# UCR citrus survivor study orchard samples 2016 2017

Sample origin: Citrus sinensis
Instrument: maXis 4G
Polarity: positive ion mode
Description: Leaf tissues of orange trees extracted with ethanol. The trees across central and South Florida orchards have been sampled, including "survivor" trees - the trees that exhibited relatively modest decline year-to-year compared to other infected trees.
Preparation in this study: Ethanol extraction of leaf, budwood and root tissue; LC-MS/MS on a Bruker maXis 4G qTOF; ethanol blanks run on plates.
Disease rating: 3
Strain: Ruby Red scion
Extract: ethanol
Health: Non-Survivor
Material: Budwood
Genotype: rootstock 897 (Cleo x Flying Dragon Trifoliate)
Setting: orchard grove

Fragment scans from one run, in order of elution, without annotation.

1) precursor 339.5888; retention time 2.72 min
84.9581 11
108.0550 11
116.9887 11
129.0541 22
145.0482 14
153.0194 20
158.9992 11
170.9978 11
175.0718 10
179.0218 10
195.0259 11
196.0961 11
229.0507 12
237.2346 13
246.0481 16
250.0449 9
269.0613 11
271.0624 10
273.0706 61
280.8451 9
295.0417 11
305.0228 10
310.0692 71
311.0241 11
319.0719 28
321.0996 22
328.0841 100
329.0312 31

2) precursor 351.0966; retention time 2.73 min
85.0273 27
87.0435 5
129.0539 19
147.0437 8
153.0176 32
161.0093 6
195.0215 6
203.0231 7
219.0174 8
225.0094 8
237.0318 9
246.0478 18
255.0531 9
259.0446 6
273.0751 65
274.0784 13
289.0629 5
301.0673 8
310.0710 100
311.0226 11
311.0760 10
319.0755 49
328.0817 80
329.0342 19
329.0824 8
337.0874 18
340.0910 19
347.0428 53

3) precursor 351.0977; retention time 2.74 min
85.0274 25
129.0533 24
147.0449 17
147.0664 8
148.0468 8
153.0179 51
201.0072 7
206.9996 7
237.0298 11
243.0191 12
246.0464 14
255.0535 10
273.0740 56
274.0770 8
287.0222 9
289.0659 7
301.0625 8
310.0719 100
311.0736 10
319.0761 48
328.0822 63
329.0329 13
329.0822 8
337.0861 13
340.0857 13
341.0718 12
347.0430 47
348.0431 8

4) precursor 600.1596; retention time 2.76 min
85.0281 20
93.0377 6
129.0545 5
137.0557 9
147.0625 11
153.0175 31
207.0694 19
223.1005 6
232.1578 8
273.0746 100
274.0372 6
274.0828 16
279.1399 6
287.0590 17
288.0639 11
289.0587 10
331.1022 16
347.0440 8
378.3418 6
391.0128 6
422.1435 7
435.1238 9
441.1259 5
464.1288 10
475.0939 5
477.1481 5
492.0342 5
596.3374 6

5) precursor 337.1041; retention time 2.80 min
98.9708 5
128.9896 6
137.0621 15
153.0285 6
173.9979 6
176.9861 5
192.9822 5
205.0578 5
216.0610 6
251.0456 9
253.0573 6
254.0532 5
262.0555 6
271.0185 5
271.0607 12
274.0009 5
287.0524 5
294.9085 6
295.0767 5
303.0763 8
306.0868 7
310.9019 5
313.9359 5
317.0717 5
317.1011 6
319.0974 5
325.0825 6
337.1032 100

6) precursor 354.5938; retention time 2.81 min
97.0266 14
129.0510 12
149.0178 15
153.0154 36
189.0105 12
201.0510 15
203.0100 12
207.0197 14
223.0430 18
239.0453 13
271.0560 31
273.7594 15
283.0550 15
287.0516 14
288.1024 15
303.0895 28
314.1087 14
325.0456 16
325.0800 45
325.3212 15
331.1096 18
333.0793 14
334.0887 34
337.1133 18
338.1079 19
343.0823 100
353.0225 18
353.0865 14

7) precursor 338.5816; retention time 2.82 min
109.0292 21
129.0553 18
136.0013 18
137.0613 14
143.0035 14
145.0289 49
149.0606 15
153.0180 15
161.0557 17
177.0567 100
177.1976 22
178.0569 27
182.9994 14
213.0919 22
231.0548 15
235.0719 15
242.0623 22
252.0786 13
262.0602 17
267.1461 15
281.0834 19
289.0677 19
294.8829 23
303.0876 21
305.9421 15
321.0993 35
327.0201 20
337.0453 15

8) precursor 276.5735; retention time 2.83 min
119.0484 18
147.0441 28
149.0180 12
157.0368 8
161.0133 10
175.0388 36
179.0244 9
182.0318 8
185.0124 23
203.0217 38
207.0635 100
207.9917 8
208.0666 16
214.0472 16
216.9435 9
221.0338 19
222.0484 31
231.0450 12
234.9502 21
235.9531 10
236.9496 12
245.0370 14
245.1251 8
252.9595 36
254.0768 9
256.0609 33
257.9735 26
265.0656 13

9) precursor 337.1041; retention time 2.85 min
108.0716 3
109.0279 3
117.0299 4
124.0526 4
132.9775 4
163.0061 3
177.0540 20
180.0747 4
215.0756 6
223.0064 3
229.0787 4
230.0907 4
231.8850 4
231.9435 3
235.0572 3
265.0873 5
280.0250 5
287.0454 4
294.9123 10
296.9165 4
303.0743 7
304.0998 5
307.1021 5
317.1000 3
332.9223 6
335.1682 4
335.2311 4
337.1034 100

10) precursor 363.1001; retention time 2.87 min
105.0348 11
145.0319 9
147.0417 9
158.9955 12
165.0193 12
167.0708 9
177.0527 42
189.0885 11
194.9775 10
207.0688 31
208.0644 10
210.0099 11
211.9799 16
219.0098 9
219.1140 12
229.0829 10
235.0446 10
249.0291 9
251.9753 10
258.0411 12
286.0514 17
301.0723 100
302.0641 14
317.0905 16
324.0669 11
333.0747 50
338.9045 11
342.0714 15

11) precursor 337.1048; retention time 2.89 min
93.0699 7
127.0260 5
137.0617 6
145.0156 6
149.0271 8
149.0558 8
167.0696 10
167.9794 6
168.9565 5
177.0518 6
179.0075 7
179.0636 7
190.1696 6
199.0419 7
212.0287 6
237.0419 9
296.0557 6
297.9184 6
299.0877 7
310.0696 6
312.8789 6
319.0889 8
321.7406 5
324.0840 7
324.1258 5
330.9197 5
335.1452 5
337.1060 100

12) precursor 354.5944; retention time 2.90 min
85.0279 27
129.0513 23
153.0150 19
158.9973 13
160.9921 12
161.0168 12
175.0379 11
177.0540 19
195.0617 15
201.0465 15
219.0190 18
228.0288 12
234.0702 17
262.9168 12
273.0527 15
277.0012 11
286.0067 11
290.0586 37
295.0855 15
303.0806 52
309.0214 11
310.9523 13
317.0582 12
325.0731 19
334.0818 43
337.1049 19
343.0479 25
343.0853 100

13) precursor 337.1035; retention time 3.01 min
99.0058 7
151.0276 8
156.9700 4
164.0750 5
177.0645 5
189.0726 4
206.0344 6
212.0715 6
213.0139 5
213.0448 5
245.1132 4
257.0315 5
273.0388 4
285.1183 6
288.0632 9
289.1254 6
294.8966 8
303.0772 4
311.0481 5
314.9273 5
315.0976 8
317.0645 6
317.1014 9
318.0751 6
325.0899 7
326.0456 7
331.9188 5
337.1019 100

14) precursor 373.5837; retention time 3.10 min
85.0289 5
124.9924 4
146.9994 3
147.0451 10
153.0176 53
170.9940 5
201.0060 4
203.0225 6
207.0091 4
219.0135 3
221.0335 4
227.0149 3
237.0249 9
259.0452 4
261.0052 3
261.0300 4
273.0745 100
274.0757 17
275.0461 4
279.0320 5
287.0471 4
299.0429 6
319.0823 3
327.1628 4
329.0481 4
347.0492 10
353.0634 5
365.0702 24

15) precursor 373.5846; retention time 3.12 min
85.0299 6
124.9892 3
129.0585 3
147.0442 9
153.0186 54
185.0080 8
189.0047 4
203.0184 14
206.9939 5
207.0660 4
219.0225 6
221.0056 4
221.0337 5
237.0300 4
269.0291 3
273.0761 100
274.0762 12
275.0438 6
287.0382 6
311.0499 10
315.0354 3
319.0809 9
327.1553 4
329.0340 4
331.0718 4
347.0426 4
353.0505 4
365.0756 23

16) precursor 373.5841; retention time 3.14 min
98.9744 10
124.9928 10
147.0369 9
151.0384 7
153.0170 54
165.0540 7
170.9994 16
177.0100 8
189.0268 8
207.0077 15
219.0146 13
243.0165 9
273.0753 100
274.0748 9
279.0398 11
281.1227 8
293.1772 8
299.0366 14
304.8921 9
317.0596 11
319.0770 9
327.1591 16
329.0353 12
336.8799 9
347.0413 12
356.8830 8
362.1471 7
365.0685 12

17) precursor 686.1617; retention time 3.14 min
85.0268 24
129.0523 17
130.0550 16
147.0638 16
153.0195 25
167.0712 16
177.0547 16
188.0452 12
191.0704 15
273.0719 100
295.0567 53
296.0637 13
347.1017 12
365.0586 14
373.1021 21
377.0778 21
379.0672 19
409.1438 12
418.0964 13
427.1390 16
431.0667 13
499.1316 20
522.1324 13
557.8937 13
603.1684 14
605.1933 20
614.1180 14
667.1826 16

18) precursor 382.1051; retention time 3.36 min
127.0370 5
162.1866 5
189.0068 4
205.0622 8
219.0191 9
225.0090 7
237.0313 8
255.0119 5
261.0288 5
261.0527 5
264.0800 4
272.0790 5
273.0265 5
285.0331 5
290.0875 5
293.0779 8
297.0230 5
305.0696 4
313.1360 4
325.1080 18
326.0737 15
328.1740 6
335.0783 100
336.0756 9
337.1034 7
338.1110 5
345.0546 6
350.0847 5

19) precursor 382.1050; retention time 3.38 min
127.0370 14
134.0638 10
191.0850 11
201.0552 15
202.0329 10
207.0668 25
221.0582 18
223.0461 13
237.0309 13
243.0124 14
245.0823 10
254.0490 13
255.0139 13
257.0826 10
261.0236 12
262.0688 15
269.0495 14
272.0564 11
293.0831 14
295.0610 15
300.9161 15
323.9260 12
325.1068 17
335.0193 13
335.0804 100
344.0745 14
355.1143 18
364.0581 12

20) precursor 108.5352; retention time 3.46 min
87.0013 13
98.5117 100
100.0193 5

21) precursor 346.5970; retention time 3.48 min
112.9878 11
125.0563 14
135.0743 15
153.0164 22
158.9974 12
170.9922 20
177.0037 11
180.0279 15
189.0923 16
203.0203 19
221.0354 21
223.0192 14
233.0594 11
243.1739 16
259.0174 13
259.0523 16
266.9607 14
269.0792 11
269.9147 15
271.0447 15
275.0000 12
287.0901 68
298.0769 11
306.0774 11
317.0771 12
318.0952 13
326.0826 40
335.0836 100

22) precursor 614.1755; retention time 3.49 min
85.0260 20
121.1000 12
129.0549 9
153.0198 54
161.0603 20
195.0302 10
207.0665 16
287.0911 100
288.0910 9
309.0698 13
317.0791 11
325.0711 14
331.0987 50
337.0609 12
337.1116 15
339.1074 10
344.0490 13
361.0507 18
379.0768 45
405.0859 13
460.1185 44
461.1192 12
471.1378 18
483.1076 16
483.1274 15
541.1403 13
612.2057 12
614.1779 93

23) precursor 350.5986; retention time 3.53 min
98.9756 22
124.9918 24
151.0070 12
168.0582 12
177.0047 15
179.0224 13
201.0047 23
201.0586 13
223.0627 19
234.0686 16
263.0529 24
265.0808 17
271.9394 14
272.0633 16
278.0622 20
281.0657 38
282.0757 13
287.0569 20
290.0663 15
307.0945 15
310.0904 17
315.0833 100
323.0690 27
324.0963 13
325.1085 29
330.0781 13
337.1021 17
343.1192 12

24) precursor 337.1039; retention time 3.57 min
85.0270 5
129.0502 9
137.0602 6
175.0376 6
177.0139 6
185.0167 6
187.0077 6
190.0354 7
197.0333 5
199.0297 9
201.0091 7
206.9898 6
214.8768 7
223.0552 6
237.0239 9
245.0558 7
255.0067 7
262.0648 7
270.9991 6
276.0694 8
287.0432 9
287.1012 7
288.0943 6
311.0198 8
317.0777 11
318.0819 7
335.0944 15
337.1029 100

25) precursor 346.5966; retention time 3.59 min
85.0271 21
121.1011 12
124.9839 14
129.0555 20
147.0620 9
153.0153 35
159.0011 21
161.0591 12
178.0273 9
209.0535 11
209.0847 13
215.0542 11
219.0222 11
229.0733 12
231.0371 16
235.0477 9
268.0540 10
287.0865 42
305.0570 12
317.0768 39
318.0793 11
326.0794 21
329.0298 9
335.0848 100
336.0866 14
336.0993 16
344.0464 11
344.0982 12

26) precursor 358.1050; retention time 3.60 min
85.0279 18
129.0532 8
143.0018 7
145.0447 5
153.0173 25
158.9980 4
161.0569 8
189.0100 5
201.0071 7
203.0240 5
219.0205 8
225.0060 4
237.0250 5
243.0208 5
245.0520 5
251.0529 5
253.0537 15
259.0462 15
287.0927 49
288.0938 5
317.0795 72
319.0565 7
325.0339 8
326.0836 55
335.0111 4
335.0888 100
343.0520 14
347.0618 4

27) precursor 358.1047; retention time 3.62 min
85.0295 23
98.9736 8
112.9893 7
124.9870 8
129.0549 17
153.0173 54
161.0609 15
171.0008 9
171.0267 7
190.0399 9
219.0172 10
224.0575 7
237.0335 18
250.0413 10
253.0590 9
259.0457 8
287.0915 55
299.8991 9
308.0317 7
317.0762 83
325.0358 12
326.0862 36
327.0924 12
335.0874 100
338.8761 7
343.0454 20
344.0896 9
347.0949 10

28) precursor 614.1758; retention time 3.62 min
75.0434 4
129.0501 4
147.0623 14
153.0158 11
154.0151 4
157.0531 3
161.0575 6
175.0388 4
229.1015 4
286.1703 4
287.0310 5
287.0906 100
288.0938 22
311.0903 4
331.1003 5
343.0501 5
361.0655 6
373.0125 5
379.0769 4
431.1496 4
449.1402 5
463.1526 3
471.1312 5
472.1352 5
496.1029 4
528.2406 4
556.0004 3
595.2169 5

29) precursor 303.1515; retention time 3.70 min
125.9907 2
163.0648 2
165.0655 2
166.0910 2
168.7977 2
178.0664 2
181.0511 2
186.0662 2
192.7990 2
194.0859 2
197.0780 2
200.0681 2
206.1230 2
212.0981 2
214.0328 2
229.0429 2
239.9384 2
256.1049 2
259.0946 2
263.9061 2
265.1105 2
272.1518 2
274.1516 2
276.0721 2
288.1159 2
288.1506 2
294.1489 13
303.1512 100

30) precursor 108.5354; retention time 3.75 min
87.0063 25
90.9454 9
97.5068 11
98.0107 13
98.5120 100
106.5177 10
